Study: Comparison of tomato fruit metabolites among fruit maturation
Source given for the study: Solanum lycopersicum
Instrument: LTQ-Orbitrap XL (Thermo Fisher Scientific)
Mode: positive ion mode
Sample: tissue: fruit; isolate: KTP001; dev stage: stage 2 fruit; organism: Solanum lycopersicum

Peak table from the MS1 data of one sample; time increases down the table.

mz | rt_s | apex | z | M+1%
376.046 | 4446 | 3.2e4 | - | -
378.043 | 4446 | 3.2e4 | - | -
321.315 | 4448 | 4.5e4 | 1 | 22
199.313 | 4450 | 4.8e4 | - | -
327.156 | 4452 | 3.5e4 | - | -
327.162 | 4453 | 3.4e4 | - | -
327.137 | 4459 | 3.4e4 | - | -
199.306 | 4461 | 4.1e4 | - | -
199.303 | 4472 | 3.8e4 | - | -
540.947 | 4472 | 3.5e4 | - | -
327.131 | 4474 | 3.4e4 | - | -
235.184 | 4480 | 9.1e4 | - | -
535.271 | 4480 | 4.1e4 | 3 | 49
199.304 | 4492 | 7.6e4 | - | -
578.009 | 4492 | 3.6e4 | - | -
309.987 | 4492 | 3.4e4 | - | -
327.117 | 4500 | 3.5e4 | - | -
235.175 | 4502 | 5.1e4 | - | -
577.944 | 4502 | 3.8e4 | - | -
199.300 | 4503 | 3.5e4 | - | -
577.995 | 4503 | 3.2e4 | - | -
327.123 | 4505 | 4.2e4 | - | -
327.138 | 4511 | 4.1e4 | - | -
199.301 | 4513 | 4.9e4 | - | -
327.144 | 4515 | 3.5e4 | - | -
378.045 | 4515 | 3.2e4 | - | -
327.150 | 4519 | 4.3e4 | - | -
540.612 | 4527 | 5.4e4 | - | -
327.161 | 4531 | 3.9e4 | - | -
534.937 | 4533 | 3.9e4 | - | -
578.007 | 4537 | 3.1e4 | - | -
327.144 | 4539 | 3.5e4 | - | -
327.147 | 4541 | 3.2e4 | - | -
199.303 | 4542 | 5.5e4 | - | -
235.184 | 4544 | 7.8e4 | 1 | 15
199.304 | 4552 | 3.9e4 | - | -
782.569 | 4552 | 3.3e4 | - | -
327.156 | 4556 | 5.4e4 | - | -
235.176 | 4562 | 6.2e4 | - | -
199.305 | 4562 | 5.0e4 | - | -
327.162 | 4564 | 3.5e4 | - | -
199.302 | 4580 | 4.8e4 | - | -
327.131 | 4580 | 4.8e4 | - | -
235.185 | 4582 | 7.6e4 | - | -
818.412 | 4587 | 3.5e4 | 2 | 90
235.169 | 4589 | 3.9e4 | - | -
702.213 | 4593 | 7.2e4 | 1 | 41
327.120 | 4601 | 3.5e4 | - | -
235.176 | 4609 | 5.5e4 | - | -
327.137 | 4613 | 4.0e4 | - | -
199.301 | 4613 | 3.9e4 | - | -
199.297 | 4619 | 4.6e4 | - | -
534.937 | 4621 | 4.9e4 | - | -
327.131 | 4636 | 3.6e4 | - | -
199.301 | 4640 | 4.6e4 | - | -
235.176 | 4644 | 7.7e4 | - | -
235.174 | 4644 | 6.4e4 | - | -
540.947 | 4648 | 4.0e4 | - | -
235.189 | 4650 | 6.4e4 | - | -
235.171 | 4650 | 5.6e4 | - | -
199.295 | 4658 | 4.8e4 | - | -
327.141 | 4658 | 3.5e4 | - | -
378.044 | 4664 | 3.9e4 | - | -
199.293 | 4665 | 3.9e4 | - | -
184.986 | 4675 | 3.6e4 | - | -
540.612 | 4681 | 5.3e4 | 3 | 91
199.290 | 4685 | 3.4e4 | - | -
327.136 | 4701 | 4.1e4 | - | -
235.184 | 4707 | 1.0e5 | - | -
111.020 | 4707 | 5.5e4 | - | -
235.175 | 4708 | 7.0e4 | - | -
199.292 | 4712 | 3.8e4 | - | -
535.271 | 4716 | 3.9e4 | - | -
327.137 | 4718 | 3.5e4 | - | -
235.176 | 4726 | 6.2e4 | - | -
235.176 | 4734 | 4.3e4 | - | -
199.292 | 4746 | 3.7e4 | - | -
235.185 | 4751 | 9.9e4 | 1 | 14
235.176 | 4751 | 7.9e4 | - | -
540.947 | 4755 | 3.2e4 | - | -
235.175 | 4765 | 4.3e4 | - | -
195.088 | 4767 | 3.2e4 | - | -
199.289 | 4769 | 4.6e4 | - | -
199.289 | 4775 | 4.0e4 | - | -
327.114 | 4775 | 3.8e4 | - | -
235.176 | 4783 | 5.8e4 | - | -
199.289 | 4791 | 4.3e4 | - | -
327.126 | 4804 | 4.0e4 | - | -
498.451 | 4810 | 3.2e4 | - | -
235.188 | 4810 | 3.2e4 | - | -
327.140 | 4820 | 3.4e4 | - | -
534.937 | 4828 | 4.7e4 | - | -
199.288 | 4836 | 4.5e4 | - | -
776.232 | 4849 | 8.6e4 | 1 | 58
199.290 | 4855 | 3.6e4 | - | -
235.177 | 4867 | 9.5e4 | - | -
444.405 | 4879 | 4.9e4 | 1 | 26
449.360 | 4881 | 3.1e4 | - | -
235.191 | 4883 | 3.5e4 | - | -
235.186 | 4888 | 6.0e4 | 1 | 22
235.175 | 4890 | 6.7e4 | - | -
199.285 | 4896 | 3.7e4 | - | -
235.188 | 4898 | 6.1e4 | - | -
235.175 | 4922 | 6.3e4 | - | -
235.176 | 4929 | 6.1e4 | - | -
235.184 | 4941 | 9.6e4 | - | -
534.937 | 4941 | 3.8e4 | - | -
327.158 | 4953 | 3.2e4 | - | -
327.145 | 4961 | 3.2e4 | - | -
235.177 | 4969 | 1.0e5 | 1 | 14
235.176 | 4969 | 7.3e4 | 1 | 20
199.284 | 4969 | 3.4e4 | - | -
235.186 | 4986 | 7.5e4 | - | -
199.282 | 4986 | 3.6e4 | - | -
378.044 | 4986 | 3.1e4 | - | -
235.189 | 5010 | 3.4e4 | - | -
235.172 | 5012 | 3.4e4 | - | -
199.281 | 5026 | 3.3e4 | - | -
235.186 | 5034 | 8.1e4 | - | -
327.146 | 5047 | 4.4e4 | - | -
199.275 | 5047 | 4.1e4 | - | -
850.251 | 5053 | 1.1e5 | 1 | 58
235.175 | 5055 | 8.8e4 | - | -
199.278 | 5061 | 3.1e4 | - | -
327.139 | 5069 | 4.4e4 | - | -
199.281 | 5085 | 3.2e4 | - | -
235.177 | 5103 | 8.3e4 | - | -
536.165 | 5103 | 4.1e4 | 1 | 36
104.107 | 5105 | 6.4e4 | - | -
378.043 | 5105 | 3.3e4 | - | -
235.168 | 5118 | 3.3e4 | - | -
235.185 | 5124 | 7.6e4 | - | -
102.091 | 5126 | 2.6e5 | - | -
235.177 | 5130 | 6.7e4 | - | -
235.170 | 5132 | 3.7e4 | - | -
235.176 | 5160 | 8.9e4 | - | -
235.188 | 5166 | 5.3e4 | - | -
235.184 | 5168 | 1.0e5 | - | -
591.387 | 5171 | 3.4e4 | - | -
102.091 | 5175 | 2.3e5 | - | -
378.044 | 5181 | 3.3e4 | - | -
199.276 | 5183 | 3.9e4 | - | -
327.144 | 5195 | 3.3e4 | - | -
199.276 | 5195 | 3.2e4 | - | -
924.270 | 5215 | 1.0e5 | 1 | 77
746.562 | 5215 | 8.5e4 | - | -
235.175 | 5217 | 7.9e4 | - | -
717.555 | 5217 | 5.1e4 | 1 | 26
102.091 | 5232 | 2.3e5 | - | -
527.435 | 5232 | 7.9e4 | 1 | 16
199.269 | 5232 | 3.8e4 | - | -
336.202 | 5232 | 3.4e4 | - | -
347.315 | 5234 | 3.5e4 | - | -
235.169 | 5246 | 4.1e4 | - | -
235.171 | 5246 | 3.6e4 | - | -
235.177 | 5260 | 1.2e5 | - | -
235.185 | 5260 | 1.2e5 | 1 | 17
235.176 | 5262 | 1.1e5 | - | -
235.191 | 5262 | 3.3e4 | - | -
810.916 | 5266 | 2.2e5 | - | -
562.540 | 5299 | 4.0e4 | 1 | 32
541.450 | 5301 | 5.9e4 | - | -
694.496 | 5305 | 4.6e4 | 1 | 46
897.627 | 5307 | 1.5e5 | 1 | 64
1038.485 | 5307 | 1.1e5 | 1 | 62
764.538 | 5307 | 8.3e4 | 1 | 63
750.522 | 5307 | 7.6e4 | 1 | 51
708.512 | 5307 | 6.8e4 | 1 | 41
378.043 | 5307 | 4.0e4 | - | -
685.435 | 5307 | 4.0e4 | 1 | 40
235.185 | 5311 | 1.7e5 | 1 | 11
376.047 | 5311 | 4.7e4 | - | -
199.267 | 5311 | 4.0e4 | - | -
327.105 | 5311 | 3.4e4 | - | -
327.110 | 5327 | 3.7e4 | - | -
327.118 | 5335 | 4.5e4 | - | -
199.264 | 5335 | 4.3e4 | - | -
235.170 | 5341 | 3.8e4 | - | -
620.582 | 5341 | 3.4e4 | 1 | 38
199.267 | 5343 | 4.7e4 | - | -
327.122 | 5343 | 4.2e4 | - | -
998.289 | 5351 | 6.3e4 | 1 | 76
235.185 | 5356 | 1.2e5 | 1 | 18
235.176 | 5356 | 9.6e4 | - | -
497.424 | 5358 | 5.9e4 | - | -
518.514 | 5358 | 4.2e4 | - | -
199.264 | 5372 | 4.3e4 | - | -
364.342 | 5378 | 3.8e4 | - | -
199.264 | 5392 | 4.0e4 | - | -
576.556 | 5394 | 3.4e4 | - | -
235.184 | 5396 | 1.3e5 | - | -
394.353 | 5396 | 7.1e4 | - | -
672.526 | 5400 | 1.4e5 | - | -
1124.681 | 5400 | 1.1e5 | - | -
199.266 | 5400 | 4.0e4 | - | -
702.536 | 5402 | 1.5e5 | - | -
363.310 | 5402 | 4.3e4 | 1 | 22
537.535 | 5404 | 5.3e4 | 1 | 39
235.171 | 5406 | 4.7e4 | - | -
235.169 | 5406 | 3.8e4 | - | -
235.186 | 5410 | 1.2e5 | - | -
235.190 | 5410 | 4.2e4 | - | -
199.267 | 5412 | 5.0e4 | - | -
673.529 | 5415 | 5.5e4 | - | -
684.203 | 5421 | 1.9e5 | 1 | 40
584.473 | 5423 | 1.9e5 | 1 | 34
614.484 | 5425 | 2.3e5 | - | -
482.405 | 5425 | 2.2e5 | - | -
628.499 | 5425 | 1.9e5 | 1 | 40
438.379 | 5427 | 1.6e5 | - | -
199.269 | 5433 | 3.5e4 | - | -
235.175 | 5435 | 8.8e4 | - | -
424.363 | 5443 | 6.5e4 | - | -
199.268 | 5445 | 3.8e4 | - | -
635.413 | 5447 | 3.2e4 | - | -
378.045 | 5451 | 3.5e4 | - | -
532.530 | 5455 | 3.1e4 | 1 | 35
376.233 | 5457 | 3.2e4 | - | -
439.382 | 5464 | 4.4e4 | - | -
235.174 | 5466 | 7.5e4 | - | -
235.176 | 5478 | 6.1e4 | - | -
658.510 | 5480 | 2.1e5 | - | -
512.416 | 5480 | 9.5e4 | - | -
818.412 | 5480 | 4.5e4 | - | -
1125.685 | 5480 | 4.2e4 | - | -
1123.678 | 5482 | 1.6e5 | - | -
615.487 | 5482 | 8.9e4 | - | -
571.461 | 5482 | 8.3e4 | - | -
732.547 | 5482 | 3.9e4 | - | -
235.168 | 5490 | 3.6e4 | - | -
235.194 | 5490 | 3.5e4 | - | -
199.269 | 5494 | 3.8e4 | - | -
327.111 | 5494 | 3.3e4 | - | -
235.192 | 5496 | 3.9e4 | - | -
235.172 | 5502 | 4.2e4 | - | -
1072.308 | 5506 | 4.3e4 | 1 | 63
381.035 | 5508 | 1.2e5 | - | -
313.992 | 5508 | 3.4e4 | - | -
483.408 | 5510 | 6.6e4 | - | -
380.337 | 5510 | 3.3e4 | - | -
350.326 | 5510 | 3.2e4 | - | -
199.269 | 5512 | 3.8e4 | - | -
235.185 | 5516 | 1.2e5 | - | -
235.176 | 5525 | 9.9e4 | - | -
235.175 | 5539 | 8.9e4 | - | -
235.171 | 5543 | 4.0e4 | - | -
235.189 | 5547 | 3.9e4 | - | -
199.269 | 5551 | 3.5e4 | - | -
235.169 | 5551 | 3.3e4 | - | -
659.513 | 5557 | 7.7e4 | - | -
199.264 | 5557 | 3.9e4 | - | -
327.149 | 5557 | 3.2e4 | - | -
235.184 | 5565 | 1.1e5 | - | -
312.998 | 5565 | 4.0e4 | - | -
235.177 | 5576 | 7.5e4 | - | -
102.091 | 5578 | 2.2e5 | - | -
408.368 | 5578 | 7.6e4 | - | -
199.268 | 5582 | 4.0e4 | - | -
421.352 | 5582 | 3.9e4 | - | -
199.269 | 5592 | 3.5e4 | - | -
810.415 | 5598 | 2.4e5 | 1 | 39
199.271 | 5606 | 3.8e4 | - | -
540.447 | 5608 | 2.1e5 | - | -
600.468 | 5608 | 9.3e4 | - | -
377.326 | 5608 | 9.2e4 | - | -
235.187 | 5612 | 5.8e4 | - | -
235.185 | 5618 | 1.7e5 | - | -
235.176 | 5618 | 1.2e5 | - | -
526.431 | 5625 | 2.5e5 | - | -
644.494 | 5625 | 7.5e4 | - | -
688.521 | 5625 | 6.4e4 | - | -
235.188 | 5633 | 5.4e4 | - | -
327.139 | 5635 | 3.2e4 | - | -
235.176 | 5645 | 8.0e4 | - | -
758.222 | 5661 | 6.9e4 | 1 | 43
790.589 | 5661 | 3.5e4 | - | -
235.175 | 5669 | 1.1e5 | - | -
307.990 | 5669 | 3.1e4 | - | -
239.149 | 5681 | 4.6e4 | - | -
199.272 | 5681 | 3.6e4 | - | -
235.192 | 5688 | 3.3e4 | - | -
327.130 | 5694 | 3.2e4 | - | -
1119.726 | 5696 | 6.8e4 | - | -
236.178 | 5696 | 6.3e4 | - | -
453.398 | 5696 | 4.1e4 | - | -
333.300 | 5704 | 3.8e4 | 1 | 30
235.191 | 5704 | 3.5e4 | - | -
199.268 | 5716 | 3.9e4 | - | -
199.266 | 5720 | 3.6e4 | - | -
235.187 | 5722 | 6.7e4 | - | -
235.176 | 5739 | 9.6e4 | 1 | 15
818.914 | 5745 | 4.0e4 | - | -
1101.696 | 5747 | 8.0e4 | - | -
556.442 | 5751 | 9.1e4 | - | -
703.540 | 5751 | 6.1e4 | - | -
199.270 | 5751 | 3.4e4 | - | -
601.471 | 5751 | 3.3e4 | - | -
327.098 | 5753 | 3.3e4 | - | -
235.176 | 5757 | 1.1e5 | - | -
199.272 | 5757 | 4.1e4 | - | -
235.192 | 5761 | 3.6e4 | - | -
235.184 | 5767 | 1.4e5 | - | -
565.566 | 5769 | 3.9e4 | - | -
1118.723 | 5775 | 9.8e4 | - | -
747.566 | 5775 | 4.2e4 | - | -
607.265 | 5777 | 1.7e5 | 1 | 30
309.004 | 5777 | 1.2e5 | - | -
199.277 | 5781 | 3.5e4 | - | -
327.120 | 5791 | 3.5e4 | - | -
237.187 | 5793 | 8.8e4 | - | -
716.552 | 5808 | 1.1e5 | - | -
760.578 | 5808 | 7.0e4 | - | -
235.176 | 5810 | 1.1e5 | - | -
468.389 | 5810 | 8.2e4 | - | -
235.188 | 5810 | 3.8e4 | - | -
577.964 | 5810 | 3.7e4 | - | -
235.168 | 5810 | 3.4e4 | - | -
235.184 | 5814 | 1.1e5 | - | -
311.001 | 5816 | 1.2e5 | 1 | 6
199.274 | 5816 | 3.1e4 | - | -
199.271 | 5832 | 5.0e4 | - | -
235.175 | 5837 | 6.9e4 | - | -
235.176 | 5843 | 9.7e4 | - | -
199.269 | 5843 | 3.4e4 | - | -
235.172 | 5843 | 3.3e4 | - | -
235.186 | 5851 | 9.7e4 | - | -
1102.699 | 5859 | 6.0e4 | - | -
613.275 | 5859 | 3.4e4 | - | -
199.266 | 5861 | 3.2e4 | - | -
235.189 | 5863 | 4.3e4 | - | -
235.191 | 5869 | 3.3e4 | - | -
138.091 | 5875 | 1.7e5 | - | -
112.087 | 5875 | 3.9e4 | - | -
182.962 | 5877 | 2.1e5 | - | -
223.988 | 5877 | 1.5e5 | - | -
151.035 | 5877 | 8.7e4 | - | -
235.176 | 5877 | 7.0e4 | - | -
313.905 | 5877 | 5.1e4 | - | -
327.103 | 5877 | 3.4e4 | - | -
140.962 | 5878 | 2.5e5 | - | -
289.889 | 5878 | 2.4e5 | - | -
124.964 | 5878 | 2.4e5 | - | -
145.954 | 5878 | 2.4e5 | - | -
115.964 | 5878 | 1.9e5 | - | -
181.988 | 5878 | 1.7e5 | - | -
111.522 | 5878 | 1.5e5 | - | -
141.983 | 5878 | 1.5e5 | - | -
102.034 | 5878 | 1.4e5 | - | -
144.982 | 5878 | 1.1e5 | - | -
185.989 | 5878 | 1.1e5 | - | -
291.885 | 5878 | 1.1e5 | - | -
188.979 | 5878 | 1.1e5 | - | -
113.017 | 5878 | 8.7e4 | - | -
117.960 | 5878 | 8.0e4 | - | -
171.992 | 5878 | 6.5e4 | - | -
126.960 | 5878 | 6.5e4 | - | -
100.957 | 5878 | 6.2e4 | - | -
110.008 | 5878 | 5.8e4 | - | -
214.918 | 5878 | 5.8e4 | - | -
112.519 | 5878 | 5.7e4 | - | -
286.892 | 5878 | 5.5e4 | - | -
114.956 | 5878 | 5.5e4 | - | -
146.980 | 5878 | 5.3e4 | - | -
165.991 | 5878 | 4.0e4 | - | -
174.957 | 5878 | 3.9e4 | - | -
140.976 | 5878 | 3.8e4 | - | -
230.890 | 5880 | 1.7e5 | - | -
138.980 | 5880 | 1.1e5 | - | -
199.274 | 5880 | 7.2e4 | - | -
154.967 | 5880 | 6.3e4 | - | -
248.863 | 5880 | 5.9e4 | - | -
195.993 | 5880 | 5.7e4 | - | -
110.522 | 5880 | 4.7e4 | - | -
101.509 | 5880 | 4.3e4 | - | -
246.862 | 5881 | 9.2e4 | - | -
163.991 | 5881 | 7.6e4 | - | -
103.956 | 5881 | 5.0e4 | - | -
300.897 | 5881 | 3.5e4 | - | -
142.959 | 5883 | 4.6e4 | - | -
285.893 | 5883 | 3.9e4 | - | -
183.986 | 5883 | 3.6e4 | - | -
154.990 | 5884 | 1.5e5 | - | -
199.273 | 5884 | 7.2e4 | - | -
327.076 | 5884 | 6.5e4 | - | -
120.969 | 5884 | 4.4e4 | - | -
578.021 | 5884 | 4.0e4 | - | -
199.270 | 5884 | 3.5e4 | - | -
307.990 | 5884 | 3.5e4 | - | -
139.963 | 5886 | 1.3e5 | - | -
140.951 | 5886 | 5.8e4 | - | -
174.953 | 5886 | 5.2e4 | - | -
578.147 | 5886 | 4.5e4 | - | -
235.173 | 5886 | 3.6e4 | - | -
149.988 | 5886 | 3.3e4 | - | -
172.956 | 5888 | 1.8e5 | - | -
180.990 | 5888 | 9.6e4 | - | -
249.939 | 5888 | 8.0e4 | - | -
578.113 | 5888 | 6.6e4 | - | -
275.938 | 5888 | 4.9e4 | - | -
109.022 | 5888 | 4.5e4 | - | -
